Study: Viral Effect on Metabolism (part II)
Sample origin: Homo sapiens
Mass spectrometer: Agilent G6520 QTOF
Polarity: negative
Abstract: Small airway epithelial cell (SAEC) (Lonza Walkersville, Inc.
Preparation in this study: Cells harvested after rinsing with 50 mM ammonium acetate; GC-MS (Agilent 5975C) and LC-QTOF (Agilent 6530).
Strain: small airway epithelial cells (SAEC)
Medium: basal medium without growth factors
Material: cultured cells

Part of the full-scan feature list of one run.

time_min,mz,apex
32.58,271.019,8.6e2
32.60,211.064,1.4e3
32.60,448.259,9.4e2
32.60,269.247,8.8e2
32.60,461.283,7.7e2
32.61,365.265,1.2e3
32.61,235.047,7.8e2
32.65,318.150,1.0e3
32.66,339.195,9.3e2
32.68,341.026,1.4e3
32.70,312.984,9.1e2
32.71,195.038,9.0e2
32.71,196.993,8.7e2
32.71,418.252,8.5e2
32.73,262.071,1.1e3
32.73,116.999,1.1e3
32.75,365.257,1.1e3
32.75,244.986,8.5e2
32.75,461.293,7.9e2
32.76,215.035,1.4e3
32.78,204.913,9.6e2
32.78,448.262,9.2e2
32.78,287.100,9.0e2
32.78,269.043,8.4e2
32.80,356.991,9.6e2
32.80,145.032,7.8e2
32.81,194.057,8.7e2
32.83,234.048,1.1e3
32.83,334.144,9.6e2
32.83,347.007,7.9e2
32.83,212.074,7.6e2
32.85,352.036,8.9e2
32.85,383.121,7.7e2
32.86,188.939,7.9e2
32.88,365.261,1.2e3
32.88,263.103,7.8e2
32.88,386.818,7.6e2
32.91,366.054,7.9e2
32.93,390.249,7.8e2
32.95,210.929,1.6e3
